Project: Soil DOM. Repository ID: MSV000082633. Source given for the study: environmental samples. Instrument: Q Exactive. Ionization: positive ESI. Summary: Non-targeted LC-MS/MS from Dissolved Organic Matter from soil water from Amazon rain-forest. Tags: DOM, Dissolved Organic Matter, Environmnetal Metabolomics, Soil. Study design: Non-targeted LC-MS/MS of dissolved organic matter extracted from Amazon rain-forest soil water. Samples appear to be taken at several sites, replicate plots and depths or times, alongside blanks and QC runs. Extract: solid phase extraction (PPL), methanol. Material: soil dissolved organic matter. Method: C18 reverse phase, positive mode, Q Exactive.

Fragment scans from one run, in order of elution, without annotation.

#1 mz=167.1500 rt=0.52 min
#,m/e,int
1,84.959,100
2,167.154,44
3,102.970,26
4,120.980,15
5,143.996,7

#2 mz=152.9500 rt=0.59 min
#,m/e,int
1,130.016,100
2,102.021,58
3,107.000,27
4,89.002,23
5,148.027,18
6,120.032,17
7,112.006,9
8,98.007,9
9,88.990,8
10,117.959,7
11,84.011,4

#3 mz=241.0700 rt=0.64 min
#,m/e,int
1,80.948,100
2,223.143,32
3,88.978,20
4,181.046,17
5,241.067,15
6,89.059,12
7,196.124,12
8,124.896,11
9,181.132,10
10,181.902,10
11,167.117,10
12,153.101,7
13,199.890,7
14,183.112,6

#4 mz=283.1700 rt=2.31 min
#,m/e,int
1,89.059,100
2,133.085,45
3,283.172,19
4,177.112,6

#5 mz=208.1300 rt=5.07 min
#,m/e,int
1,84.959,100
2,143.996,47
3,102.970,24
4,125.986,17
5,208.132,15
6,135.043,14
7,120.980,13
8,162.007,5

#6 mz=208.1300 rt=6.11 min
#,m/e,int
1,84.959,100
2,143.996,45
3,102.970,23
4,135.043,19
5,125.986,18
6,120.980,12
7,208.132,12
8,162.007,4

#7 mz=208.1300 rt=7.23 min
#,m/e,int
1,84.959,100
2,143.996,46
3,102.970,25
4,125.986,17
5,208.132,13
6,120.980,12
7,135.043,9
8,162.007,4

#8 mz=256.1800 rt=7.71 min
#,m/e,int
1,215.123,100
2,232.927,19
3,214.119,17
4,204.933,6
5,215.103,5

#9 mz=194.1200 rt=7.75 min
#,m/e,int
1,121.054,100
2,120.052,90
3,119.049,20
4,194.119,18
5,135.043,8
6,101.079,5

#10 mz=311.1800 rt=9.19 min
#,m/e,int
1,209.116,100
2,237.111,74
3,255.122,13
4,153.054,9
5,293.173,8
6,311.184,6
7,191.105,5
8,111.044,4
9,181.049,4

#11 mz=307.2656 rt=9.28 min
#,m/e,int
1,145.122,100
2,146.125,91
3,290.239,5
4,81.070,5

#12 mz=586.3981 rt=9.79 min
#,m/e,int
1,512.326,100
2,345.195,34
3,303.148,33
4,586.396,32
5,530.334,26
6,289.132,23
7,495.298,19
8,359.210,19
9,305.163,17
10,272.239,5
11,250.242,5
12,272.030,4
13,81.025,4
14,391.981,4
15,106.930,4
